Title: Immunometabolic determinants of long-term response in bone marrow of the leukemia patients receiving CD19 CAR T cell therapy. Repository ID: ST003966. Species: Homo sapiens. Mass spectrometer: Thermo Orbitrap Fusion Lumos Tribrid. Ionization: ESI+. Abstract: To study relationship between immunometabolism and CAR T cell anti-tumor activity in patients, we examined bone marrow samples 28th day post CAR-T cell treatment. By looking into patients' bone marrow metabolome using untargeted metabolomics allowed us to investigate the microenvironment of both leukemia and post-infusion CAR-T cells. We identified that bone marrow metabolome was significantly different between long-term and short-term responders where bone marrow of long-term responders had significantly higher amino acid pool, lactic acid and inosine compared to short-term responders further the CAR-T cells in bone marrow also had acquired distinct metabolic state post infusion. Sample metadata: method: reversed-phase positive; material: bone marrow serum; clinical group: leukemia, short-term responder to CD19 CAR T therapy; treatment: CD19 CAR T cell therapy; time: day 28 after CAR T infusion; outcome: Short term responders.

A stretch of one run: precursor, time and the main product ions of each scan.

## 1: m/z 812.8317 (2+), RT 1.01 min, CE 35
strong (>30%): 226.952 242.925 362.926 430.913
medium (5-30%): 158.964 174.938 218.920 378.900 446.887 498.901 566.888 634.876 702.862 770.849

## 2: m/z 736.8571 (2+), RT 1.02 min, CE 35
strong (>30%): 158.964 226.952
medium (5-30%): 178.290 216.923 218.920 219.083 232.897 242.925 362.926 430.913 498.901 566.887 634.875 702.863

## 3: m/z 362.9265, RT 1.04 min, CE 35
strong (>30%): 90.976 98.919 120.003 177.024
medium (5-30%): 54.946 78.969 115.927 259.057

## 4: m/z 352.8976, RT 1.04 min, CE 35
strong (>30%): 80.948 177.024
medium (5-30%): 51.010 62.982 117.900 120.003 177.061 284.769

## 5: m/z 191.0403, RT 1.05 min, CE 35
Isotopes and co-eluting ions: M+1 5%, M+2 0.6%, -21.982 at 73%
strong (>30%): 62.981 191.040
medium (5-30%): 173.029 178.289
weak (<5%): 43.406 50.846 57.131 65.802 77.713 91.758 114.645 138.196 141.597

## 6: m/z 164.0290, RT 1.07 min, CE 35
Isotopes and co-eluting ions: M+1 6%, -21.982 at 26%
strong (>30%): 60.081 62.982
medium (5-30%): 42.068 44.924 97.073 124.105 124.166

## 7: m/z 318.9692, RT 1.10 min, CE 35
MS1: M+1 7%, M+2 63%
strong (>30%): 80.948 203.052
medium (5-30%): 138.906
weak (<5%): 82.945 87.977 164.930

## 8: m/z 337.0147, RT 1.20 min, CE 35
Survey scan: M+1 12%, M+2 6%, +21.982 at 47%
strong (>30%): 197.076 215.087
medium (5-30%): 132.003 138.052 146.019 156.013 175.045 178.009 179.066 203.077 204.024 249.035 267.046
weak (<5%): 141.998

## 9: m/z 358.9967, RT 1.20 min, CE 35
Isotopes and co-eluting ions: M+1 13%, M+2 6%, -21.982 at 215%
strong (>30%): 62.981 132.003 146.019 199.990 204.024 219.058 237.068 245.037 263.048 269.048 289.027 315.006
medium (5-30%): 91.057 138.052

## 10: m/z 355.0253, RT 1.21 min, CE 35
strong (>30%): 73.047 91.057 197.076 215.087
medium (5-30%): 179.066 249.035 267.045 285.009 293.025 337.014
weak (<5%): 167.029 223.056 268.978 311.035

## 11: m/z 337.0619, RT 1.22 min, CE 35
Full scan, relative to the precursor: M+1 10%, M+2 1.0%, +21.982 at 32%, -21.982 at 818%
strong (>30%): 132.003 197.076 204.024 215.086 337.061
medium (5-30%): 62.981 138.052 146.018 160.034 175.045 178.008 203.076 267.045 279.055

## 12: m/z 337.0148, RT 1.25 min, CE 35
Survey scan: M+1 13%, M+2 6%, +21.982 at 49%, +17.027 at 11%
strong (>30%): 132.003 197.076 204.024 215.087
medium (5-30%): 62.982 138.052 146.019 170.029 175.045 178.008 203.076 267.045 279.056 311.035

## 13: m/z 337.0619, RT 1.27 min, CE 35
strong (>30%): 197.076 215.086
medium (5-30%): 132.003 146.019 156.013 167.029 204.024 267.045 337.061
weak (<5%): 141.997 169.045 170.029 175.045 203.076

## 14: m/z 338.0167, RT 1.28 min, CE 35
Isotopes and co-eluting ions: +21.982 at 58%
strong (>30%): 197.076 198.078 216.088
medium (5-30%): 62.044 69.088 132.003 199.073 215.086 228.251 268.047 306.033

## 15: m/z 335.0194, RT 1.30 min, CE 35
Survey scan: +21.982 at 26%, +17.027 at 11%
strong (>30%): 195.081
medium (5-30%): 100.883 196.080 213.091 214.090 237.229 243.848 265.050

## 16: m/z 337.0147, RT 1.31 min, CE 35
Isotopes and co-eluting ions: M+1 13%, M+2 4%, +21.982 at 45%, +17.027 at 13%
strong (>30%): 197.076 215.086
medium (5-30%): 132.003 141.997 146.018 156.013 169.044 170.029 175.045 185.040 204.024 267.045 311.035
weak (<5%): 203.076

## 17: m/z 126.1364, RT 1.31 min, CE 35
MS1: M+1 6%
strong (>30%): 62.089
medium (5-30%): 42.042 44.046 48.074 56.965 58.070 60.074 61.092 65.087 84.959 126.136
weak (<5%): 49.058 69.033 80.049

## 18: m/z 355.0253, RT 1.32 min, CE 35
strong (>30%): 73.047 197.076 215.087
medium (5-30%): 91.057 160.060 179.066 267.045 285.009 293.025 311.035
weak (<5%): 132.065 143.082 249.035 337.014

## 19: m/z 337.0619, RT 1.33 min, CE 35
strong (>30%): 197.076 215.087
medium (5-30%): 132.003 146.019 156.013 179.065 204.024 267.045 337.061
weak (<5%): 141.998 167.029 170.029 223.055 311.035

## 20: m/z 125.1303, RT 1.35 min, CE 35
strong (>30%): 61.092
medium (5-30%): 60.085 61.082 62.088
weak (<5%): 40.029 42.042 50.938 56.069 81.973 85.051 98.130 113.117

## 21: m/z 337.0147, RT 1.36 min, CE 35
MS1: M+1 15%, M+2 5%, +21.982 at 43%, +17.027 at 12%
strong (>30%): 197.076 215.087
medium (5-30%): 132.003 138.052 141.997 146.019 156.013 170.029 175.045 178.008 203.076 204.024 267.045 311.035

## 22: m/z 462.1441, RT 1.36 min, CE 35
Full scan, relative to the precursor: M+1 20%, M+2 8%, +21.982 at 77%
strong (>30%): 126.136
weak (<5%): 127.139

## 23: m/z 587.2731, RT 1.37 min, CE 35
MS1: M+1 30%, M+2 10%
strong (>30%): 126.136

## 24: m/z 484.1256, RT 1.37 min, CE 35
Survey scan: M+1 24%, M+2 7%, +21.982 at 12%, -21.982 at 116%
strong (>30%): 148.118 289.027 315.006 358.996
medium (5-30%): 219.058 237.069 245.037 263.048 271.017
weak (<5%): 149.121 201.047 307.038 333.017 359.999

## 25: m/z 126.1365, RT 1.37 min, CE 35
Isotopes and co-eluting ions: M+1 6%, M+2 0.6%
strong (>30%): 62.089 80.002 82.946 96.028

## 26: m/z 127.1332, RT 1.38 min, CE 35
strong (>30%): 62.089 62.095 63.092
medium (5-30%): 107.071 118.085

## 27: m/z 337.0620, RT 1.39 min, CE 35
strong (>30%): 197.076 215.087
medium (5-30%): 132.003 156.013 179.066 267.046 337.062
weak (<5%): 141.998 167.029 170.029 204.024 223.056 249.035 311.036

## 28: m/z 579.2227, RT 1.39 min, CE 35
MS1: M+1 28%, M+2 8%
strong (>30%): 72.080 118.086 126.136
weak (<5%): 235.092

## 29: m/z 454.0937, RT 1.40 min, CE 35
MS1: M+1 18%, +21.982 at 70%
strong (>30%): 72.081 118.086
weak (<5%): 119.089

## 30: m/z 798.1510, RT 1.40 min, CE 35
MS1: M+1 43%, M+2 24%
strong (>30%): 126.136
medium (5-30%): 267.045 337.014
weak (<5%): 127.139 197.076 215.087 258.029 293.025 302.019 311.035 346.009 355.025 462.143 673.021

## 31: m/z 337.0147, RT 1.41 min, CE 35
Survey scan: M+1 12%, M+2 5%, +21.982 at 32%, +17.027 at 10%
strong (>30%): 197.076
medium (5-30%): 156.013 179.065 215.087 267.045
weak (<5%): 141.997 167.029 169.045 170.029 195.060 223.055 249.035 293.024 311.035

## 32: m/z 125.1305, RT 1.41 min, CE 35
strong (>30%): 61.092
medium (5-30%): 51.993 53.958 54.052 62.088 63.081

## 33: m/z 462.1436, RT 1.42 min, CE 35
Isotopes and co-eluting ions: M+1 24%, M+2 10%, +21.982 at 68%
strong (>30%): 126.136
weak (<5%): 72.081 112.099 258.029 302.019 346.009

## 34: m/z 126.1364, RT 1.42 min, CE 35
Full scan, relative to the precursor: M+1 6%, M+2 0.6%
strong (>30%): 61.092 62.088
medium (5-30%): 42.042 44.046 48.074 58.070 60.074 65.087 126.136
weak (<5%): 49.058 60.086 69.033 81.960 84.959

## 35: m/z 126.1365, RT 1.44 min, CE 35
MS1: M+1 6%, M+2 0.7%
strong (>30%): 43.018 62.089 62.095 63.092
medium (5-30%): 78.905

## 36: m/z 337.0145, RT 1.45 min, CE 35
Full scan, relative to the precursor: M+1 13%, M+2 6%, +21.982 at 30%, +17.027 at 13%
strong (>30%): 197.076 198.077 215.086 216.088
medium (5-30%): 70.001 96.110 126.136 198.089 198.179 199.073 268.048 324.753 334.193

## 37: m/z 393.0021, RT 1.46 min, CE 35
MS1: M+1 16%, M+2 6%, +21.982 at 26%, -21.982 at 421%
strong (>30%): 219.058 237.068 245.037 263.048 289.027 315.006 358.996
medium (5-30%): 149.023 150.027 224.993 243.003 271.017 307.036 333.017

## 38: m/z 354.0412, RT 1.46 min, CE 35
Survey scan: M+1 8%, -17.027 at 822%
strong (>30%): 197.076 215.087
medium (5-30%): 73.047 91.057 179.066 196.080 214.091 249.035 267.045 293.025 311.035 337.014
weak (<5%): 223.056 266.049

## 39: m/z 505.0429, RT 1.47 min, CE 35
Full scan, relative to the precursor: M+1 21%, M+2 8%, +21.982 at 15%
strong (>30%): 169.035
medium (5-30%): 197.076 215.087 267.045 293.025 311.035 337.014
weak (<5%): 126.029 141.040 179.065 223.055 249.034 285.056 355.025

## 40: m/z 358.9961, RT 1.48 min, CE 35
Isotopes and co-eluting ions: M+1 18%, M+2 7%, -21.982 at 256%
strong (>30%): 191.017
medium (5-30%): 73.047 91.057 219.058 237.069 245.038 263.049 315.007
weak (<5%): 75.043 129.102 169.035 271.015 289.028 348.980

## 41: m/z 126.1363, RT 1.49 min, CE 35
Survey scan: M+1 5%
strong (>30%): 62.088
medium (5-30%): 42.042 44.046 48.074 58.070 60.074 61.092 65.087 126.136
weak (<5%): 49.058 55.029 56.965 69.033 84.959

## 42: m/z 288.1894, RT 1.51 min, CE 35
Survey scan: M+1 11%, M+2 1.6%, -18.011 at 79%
strong (>30%): 49.904 53.966 97.028 98.031 107.979 119.109 126.136 127.139 138.136 182.026 225.176 271.181

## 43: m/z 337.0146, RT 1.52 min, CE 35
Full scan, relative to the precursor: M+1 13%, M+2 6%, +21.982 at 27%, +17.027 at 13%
strong (>30%): 197.076 215.086
medium (5-30%): 156.013 169.035 267.045
weak (<5%): 141.997 167.029 169.045 170.029 179.065 223.055 249.034 293.024 311.035

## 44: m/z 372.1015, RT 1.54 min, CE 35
strong (>30%): 73.047 91.057
medium (5-30%): 74.046 74.050 92.057 92.060 197.076 198.077 199.073 216.088 268.046 285.009 286.010 356.070

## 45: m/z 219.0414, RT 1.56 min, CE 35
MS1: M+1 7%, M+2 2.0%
strong (>30%): 47.000 53.003 113.148 128.976

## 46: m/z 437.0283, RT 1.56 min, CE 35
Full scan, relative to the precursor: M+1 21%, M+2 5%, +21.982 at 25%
strong (>30%): 116.966 134.999 161.022 185.995 187.001 233.073 241.023 277.063
medium (5-30%): 160.016 205.078 229.045 230.052 255.024 393.037

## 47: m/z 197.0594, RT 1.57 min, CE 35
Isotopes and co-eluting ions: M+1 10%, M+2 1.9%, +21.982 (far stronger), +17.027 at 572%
strong (>30%): 70.003
medium (5-30%): 45.030 46.036 68.997 88.014 89.020 113.020 114.026 131.030 132.037 133.043 141.015
weak (<5%): 58.065 130.024

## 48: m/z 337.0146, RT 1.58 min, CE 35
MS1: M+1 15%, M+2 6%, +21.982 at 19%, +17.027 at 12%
strong (>30%): 197.076 215.087
medium (5-30%): 156.013 167.029 179.066 267.046
weak (<5%): 106.001 141.997 170.029 223.056 223.992 249.035 293.025 311.035

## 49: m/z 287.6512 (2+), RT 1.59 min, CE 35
strong (>30%): 72.080 84.044 169.060 175.119 331.208
medium (5-30%): 87.055 115.050 129.102 141.065 194.618 223.129 270.178 274.187 388.230

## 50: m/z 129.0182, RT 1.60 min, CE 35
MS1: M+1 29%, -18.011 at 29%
strong (>30%): 43.018 68.997
medium (5-30%): 55.054 69.070
weak (<5%): 41.038 43.054 55.018 55.934 57.070 59.049 73.064 83.060 87.007 129.018

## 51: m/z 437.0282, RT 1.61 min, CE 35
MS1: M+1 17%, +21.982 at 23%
strong (>30%): 116.966 134.999 161.022 185.995 187.001 205.078 229.045 230.052 231.058 233.074 241.023 255.025 259.053
medium (5-30%): 219.966

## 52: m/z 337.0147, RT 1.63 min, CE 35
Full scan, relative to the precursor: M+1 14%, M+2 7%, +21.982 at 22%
strong (>30%): 197.076 215.087
medium (5-30%): 156.013 179.066 249.035 267.045 311.036
weak (<5%): 87.990 106.001 141.998 167.029 223.055 223.991 293.025

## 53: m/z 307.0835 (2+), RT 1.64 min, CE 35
strong (>30%): 84.044 130.049
medium (5-30%): 76.039 131.045 140.016 162.021 177.033 179.048 231.043 235.020 243.043 257.076 298.570 355.073

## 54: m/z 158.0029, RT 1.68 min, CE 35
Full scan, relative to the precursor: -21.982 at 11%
strong (>30%): 78.997 97.007 106.992
medium (5-30%): 60.986 80.945 116.966 125.002
weak (<5%): 54.947 56.965 58.065 63.002 70.065 70.941 111.968

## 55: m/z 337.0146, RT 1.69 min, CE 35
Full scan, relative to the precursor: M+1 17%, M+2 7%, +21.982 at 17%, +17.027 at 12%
strong (>30%): 197.076 215.087
medium (5-30%): 156.013 249.035 267.045
weak (<5%): 141.997 167.029 169.045 170.029 179.065 205.981 223.055 293.025 311.036

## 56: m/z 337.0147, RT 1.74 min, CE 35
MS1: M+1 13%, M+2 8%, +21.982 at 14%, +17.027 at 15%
strong (>30%): 197.076 215.087
medium (5-30%): 141.997 156.013 170.028 185.040 267.045 311.035
weak (<5%): 56.058 96.994 224.861 241.065 256.859 335.307

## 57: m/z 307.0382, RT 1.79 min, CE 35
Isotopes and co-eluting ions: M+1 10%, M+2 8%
strong (>30%): 58.036 116.966 153.972 154.978 155.985 171.983 172.989 173.995 202.996
medium (5-30%): 57.030 80.945 98.955 201.990 213.014

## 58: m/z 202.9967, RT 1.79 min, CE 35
strong (>30%): 57.030 58.036 80.945 98.955 116.966 172.989
medium (5-30%): 56.024 56.965 64.950 108.022 153.972 154.978 171.983 173.995

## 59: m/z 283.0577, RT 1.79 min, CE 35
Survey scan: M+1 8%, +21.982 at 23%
strong (>30%): 56.965 113.994 132.005 161.006 178.010 179.016 197.027
medium (5-30%): 89.059 150.015 158.993 159.999 177.004 196.021
weak (<5%): 202.997

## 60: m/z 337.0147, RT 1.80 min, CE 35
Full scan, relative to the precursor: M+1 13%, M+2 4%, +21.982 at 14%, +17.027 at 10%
strong (>30%): 197.076 215.087
medium (5-30%): 156.013 167.030 179.065 267.046
weak (<5%): 88.937 116.965 169.045 215.016 223.056 278.130 293.026 311.033

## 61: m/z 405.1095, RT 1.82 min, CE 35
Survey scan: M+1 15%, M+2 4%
strong (>30%): 161.006 179.016 283.057
medium (5-30%): 56.965 159.999 178.010 197.027 202.996
weak (<5%): 158.993 177.004 196.020 253.933 265.047 301.067

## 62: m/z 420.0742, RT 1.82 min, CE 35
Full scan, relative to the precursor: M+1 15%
strong (>30%): 148.985 211.991
medium (5-30%): 101.973 102.979 120.990 130.974 146.969 147.978 149.991 164.979 193.981 210.985 298.022 316.033

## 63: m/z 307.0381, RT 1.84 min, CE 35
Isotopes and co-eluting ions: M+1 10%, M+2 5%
strong (>30%): 116.966 171.982 172.989 173.995 202.996
medium (5-30%): 57.030 58.036 80.945 105.048 170.976 200.984 201.990 231.025 260.025

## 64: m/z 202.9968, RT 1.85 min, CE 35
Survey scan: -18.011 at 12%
strong (>30%): 57.030 80.945 98.955 116.966 172.989
medium (5-30%): 43.018 56.024 58.036 100.021 153.972 154.979 155.985 171.982 173.995

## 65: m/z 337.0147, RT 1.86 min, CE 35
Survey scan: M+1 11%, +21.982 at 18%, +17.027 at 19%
strong (>30%): 197.076 215.086
medium (5-30%): 77.061 86.096 122.157 141.997 156.013 267.045
weak (<5%): 82.926 85.057 135.981

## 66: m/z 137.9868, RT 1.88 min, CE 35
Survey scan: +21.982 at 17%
strong (>30%): 78.949 114.970
medium (5-30%): 81.070 96.960 137.986
weak (<5%): 41.038 53.953 55.934 61.947 65.965 67.054 92.049 92.058 95.085

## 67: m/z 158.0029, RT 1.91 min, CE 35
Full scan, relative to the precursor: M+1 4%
strong (>30%): 78.997 97.007 106.992
medium (5-30%): 60.986 63.002 70.942 80.945 111.968 116.966 125.002
weak (<5%): 54.947 70.065 98.060 98.955

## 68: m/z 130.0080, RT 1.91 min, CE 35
strong (>30%): 41.038 60.887 60.986 70.942 78.997 84.044 84.080 86.982 97.007 120.012

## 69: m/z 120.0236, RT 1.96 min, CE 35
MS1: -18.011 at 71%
strong (>30%): 78.997 97.007
medium (5-30%): 60.986 102.013 120.023
weak (<5%): 42.034 56.049 56.965 65.038 74.060 79.018 88.004 91.054 92.058

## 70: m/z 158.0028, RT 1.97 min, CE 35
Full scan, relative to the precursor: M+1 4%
strong (>30%): 78.997 97.007 106.992
medium (5-30%): 54.947 60.986 80.945 111.968 116.966 125.002
weak (<5%): 55.934 63.002 70.065 70.942 98.955

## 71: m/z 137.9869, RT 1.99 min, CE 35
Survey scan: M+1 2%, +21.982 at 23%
strong (>30%): 78.949 114.970
medium (5-30%): 81.070 96.960 137.986
weak (<5%): 41.038 55.934 61.947 65.038 67.054 92.057 94.065 95.085 110.060

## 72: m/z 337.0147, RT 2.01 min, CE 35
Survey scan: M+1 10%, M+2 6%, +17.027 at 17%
strong (>30%): 197.076 215.086
medium (5-30%): 114.842 141.997 143.084 145.176 179.066 249.035 267.045
weak (<5%): 79.042

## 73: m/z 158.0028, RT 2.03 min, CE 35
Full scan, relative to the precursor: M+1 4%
strong (>30%): 78.997 97.007 106.992
medium (5-30%): 54.947 60.986 70.941 80.945 111.968 116.966 125.002
weak (<5%): 42.034 55.934 63.002 70.065

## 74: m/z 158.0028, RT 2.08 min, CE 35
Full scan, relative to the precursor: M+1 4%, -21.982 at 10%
strong (>30%): 78.997 97.007 106.992
medium (5-30%): 54.947 60.986 80.945 111.968 125.002
weak (<5%): 55.934 63.002 70.065 70.942 98.955 116.966

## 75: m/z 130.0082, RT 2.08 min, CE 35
strong (>30%): 40.747 44.865 50.725 59.158 63.293 72.074 74.415 78.997 79.650 91.586 109.866

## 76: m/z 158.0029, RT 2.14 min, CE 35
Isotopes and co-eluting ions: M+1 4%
strong (>30%): 78.997 97.007 106.992
medium (5-30%): 54.947 60.986 70.941 80.945 111.968 116.966 125.002
weak (<5%): 43.018 63.002 70.065 79.949

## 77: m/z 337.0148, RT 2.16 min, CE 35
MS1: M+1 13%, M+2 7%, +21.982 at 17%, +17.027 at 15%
strong (>30%): 197.076 215.086
medium (5-30%): 121.125 135.834 156.013 179.065 267.045

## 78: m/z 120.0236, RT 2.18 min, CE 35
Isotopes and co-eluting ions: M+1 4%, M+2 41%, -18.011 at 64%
strong (>30%): 60.986 78.997 97.007 120.023
medium (5-30%): 102.013
weak (<5%): 43.984 56.049 56.965 65.038 70.032 74.060 96.076 105.978

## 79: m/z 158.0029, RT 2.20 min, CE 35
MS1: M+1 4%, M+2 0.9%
strong (>30%): 78.997 97.007 106.992
medium (5-30%): 54.947 60.986 70.942 80.945 111.968 116.966 125.002
weak (<5%): 55.934 63.002 70.065 98.955

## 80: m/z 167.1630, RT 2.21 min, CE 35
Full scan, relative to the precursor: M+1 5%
strong (>30%): 80.945 84.959
medium (5-30%): 42.034 56.965 64.950 79.949 98.955 102.970 115.970 116.966 121.157 139.982 167.163
weak (<5%): 97.959

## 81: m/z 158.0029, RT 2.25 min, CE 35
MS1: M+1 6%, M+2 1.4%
strong (>30%): 78.997 97.007
medium (5-30%): 60.986 106.992 116.966 125.002
weak (<5%): 54.947 55.934 70.065 70.942 79.949 80.945 88.952 111.968

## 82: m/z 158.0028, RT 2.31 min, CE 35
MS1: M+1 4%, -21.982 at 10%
strong (>30%): 78.997 97.007 106.992
medium (5-30%): 54.947 60.986 70.941 80.945 111.968 116.966 125.002
weak (<5%): 55.934 63.002 70.065 98.955

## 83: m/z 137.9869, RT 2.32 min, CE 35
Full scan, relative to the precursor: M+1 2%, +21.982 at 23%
strong (>30%): 78.949 114.970
medium (5-30%): 81.070 96.960 137.986
weak (<5%): 55.054 55.934 61.947 65.038 67.054 79.054 92.057 95.085 110.060

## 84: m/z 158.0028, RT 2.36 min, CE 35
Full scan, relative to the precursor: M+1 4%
strong (>30%): 78.997 97.007 106.992
medium (5-30%): 54.947 60.986 70.941 80.945 111.968 116.966 125.002
weak (<5%): 55.934 63.002 79.949 98.955

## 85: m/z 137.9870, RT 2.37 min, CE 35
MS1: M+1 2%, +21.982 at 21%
strong (>30%): 78.949 114.970
medium (5-30%): 81.070 96.960 137.986
weak (<5%): 41.039 55.934 61.947 65.038 79.054 92.049 95.085 96.089 124.966

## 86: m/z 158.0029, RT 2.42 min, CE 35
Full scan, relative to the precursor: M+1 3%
strong (>30%): 78.997 97.007 106.992 125.002
medium (5-30%): 54.947 60.986 70.942 80.945 111.968 116.966
weak (<5%): 55.934 63.002 95.085 98.955

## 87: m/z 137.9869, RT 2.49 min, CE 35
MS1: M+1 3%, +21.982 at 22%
strong (>30%): 78.949 114.970
medium (5-30%): 81.070 96.960 137.986
weak (<5%): 41.038 55.934 65.038 67.054 79.054 92.049 93.061 95.085 110.060

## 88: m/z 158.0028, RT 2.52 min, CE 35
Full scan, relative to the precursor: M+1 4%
strong (>30%): 78.997 97.007 106.992
medium (5-30%): 54.947 60.986 70.941 80.945 111.968 116.966 125.002
weak (<5%): 43.018 55.934 63.002 70.065

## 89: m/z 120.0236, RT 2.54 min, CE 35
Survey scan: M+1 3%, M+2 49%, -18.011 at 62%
strong (>30%): 60.986 78.997 97.007 120.023
medium (5-30%): 102.013
weak (<5%): 42.985 43.984 54.028 56.049 65.038 69.998 79.017 92.049 92.057

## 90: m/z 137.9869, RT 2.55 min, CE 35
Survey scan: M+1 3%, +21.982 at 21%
strong (>30%): 78.949 114.971
medium (5-30%): 81.070 96.960 137.987
weak (<5%): 55.934 61.947 65.038 67.054 69.059 95.085 106.956 110.060 132.053

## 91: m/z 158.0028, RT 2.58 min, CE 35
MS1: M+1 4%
strong (>30%): 78.997 97.007
medium (5-30%): 54.947 60.986 80.945 106.992 116.966 125.002
weak (<5%): 55.934 70.941 88.952 111.968 115.970 139.982
